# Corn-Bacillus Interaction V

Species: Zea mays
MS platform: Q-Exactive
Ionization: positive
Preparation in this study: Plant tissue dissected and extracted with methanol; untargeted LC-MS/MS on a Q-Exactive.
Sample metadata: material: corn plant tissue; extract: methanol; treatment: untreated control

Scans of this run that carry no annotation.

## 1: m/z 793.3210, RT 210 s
# weak, ≤ 5 %
109.0295 174.0572 456.2302
# medium, 5–30 %
145.0303 146.0602 147.0461 162.0551 178.0582 190.0528 207.0650 279.1699 280.1773 455.2176
# strong, > 30 %
177.0547

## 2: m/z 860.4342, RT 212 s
# weak, ≤ 5 %
107.0491 119.0490 172.1444 375.1823 680.3599
# medium, 5–30 %
109.0284 127.0389 145.0284 155.1178 162.0550 178.0580 204.1020 214.1313 218.1181 231.1381 233.1286 235.1158 251.1387 275.1747 292.2012 304.2015 305.1828 322.2120 357.1700 469.2513 679.3594 696.3853 697.3891 844.4271
# strong, > 30 %
147.0441 177.0547 213.1274 234.1124 468.2496 842.4223 843.4252

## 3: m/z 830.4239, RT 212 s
# weak, ≤ 5 %
91.0552 107.0505 155.1199 172.1470 207.0683 231.1419 357.1711 375.1881 650.3690 668.3982
# medium, 5–30 %
119.0506 146.0621 148.0476 162.0573 177.0550 203.1210 205.1054 214.1309 218.1178 274.1913 275.1799 292.2013 438.2385 578.2778 648.3636 649.3561 666.3756 667.3771 814.4204
# strong, > 30 %
147.0441 204.1021 213.1275 812.4122 813.4150

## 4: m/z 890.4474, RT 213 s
# weak, ≤ 5 %
109.0295 117.0349 190.0531 231.1418 234.0913 248.1318 323.2206 357.1758 679.3781
# medium, 5–30 %
145.0285 146.0621 162.0549 178.0580 207.0652 214.1308 233.1320 235.1160 251.1386 304.2014 305.1907 322.2126 498.2596 499.2646 696.3870 697.3862 873.4371 874.4392
# strong, > 30 %
177.0547 213.1275 234.1125 872.4340

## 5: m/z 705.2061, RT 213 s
# weak, ≤ 5 %
135.0460 147.0456 175.0416
# medium, 5–30 %
109.0284 127.0390 145.0284 146.0601 162.0550 164.0425 169.0496 177.0547 207.0657
# strong, > 30 %
163.0391

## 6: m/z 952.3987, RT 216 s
# weak, ≤ 5 %
81.0344 119.0502 127.0401 130.0667 163.0601 175.0406 192.0672 205.1067 248.1305 292.2064 316.0849 614.2983
# medium, 5–30 %
109.0296 145.0285 174.0573 178.0603 190.0498 207.0656 208.0642 213.1303 275.1755 450.2380 451.2475 468.2498 469.2561 788.3524 806.3500 807.3523
# strong, > 30 %
146.0604 147.0441 162.0551 177.0547 204.1021

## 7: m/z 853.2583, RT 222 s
# weak, ≤ 5 %
81.0706 213.1303
# medium, 5–30 %
95.0866 109.0297 145.0303 146.0623 147.0452 162.0572 178.0583 190.0522 207.0682 303.0905 575.5033 576.5078
# strong, > 30 %
177.0547

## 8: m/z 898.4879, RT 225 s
# weak, ≤ 5 %
80.9875 91.0553 127.0398 145.0296 154.1094 163.0601 190.0516 191.0533 205.1075 208.0638 213.1289 327.1774 583.7526
# medium, 5–30 %
109.0293 119.0498 146.0619 148.0486 162.0552 174.0569 175.0411 177.0570 203.1206 207.0682 274.1938 292.2036 438.2434
# strong, > 30 %
147.0442 204.1023 898.4943

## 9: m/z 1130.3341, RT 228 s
# weak, ≤ 5 %
208.0633 229.0736 447.3513
# medium, 5–30 %
81.0336 97.0293 106.0288 145.0303 146.0599 151.0774 162.0572 169.0523 174.0573 175.0415 178.0583 190.0526 207.0658 250.0710 269.0888 445.1405
# strong, > 30 %
109.0285 124.0393 127.0391 177.0547 268.0813 444.1284

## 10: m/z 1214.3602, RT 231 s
# weak, ≤ 5 %
130.0658 163.0605 192.0675 213.1309 229.1259 266.9936 270.0801 316.0852 336.1119 447.3528 580.1051 887.9841 1032.6171
# medium, 5–30 %
109.0284 127.0404 145.0300 147.0461 174.0557 175.0397 208.0642 334.0979
# strong, > 30 %
146.0602 162.0552 177.0549 190.0499 207.0656

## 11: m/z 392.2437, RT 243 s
# weak, ≤ 5 %
90.9777 231.1409
# medium, 5–30 %
150.0268 167.0340 201.1303 213.1310 219.1418 229.1223 247.1364 314.2163
# strong, > 30 %
149.0235

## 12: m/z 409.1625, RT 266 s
# weak, ≤ 5 %
80.9485 86.0970 95.0864 107.0862 137.0368 168.1378 319.1993 330.1707 337.2085
# strong, > 30 %
409.1626
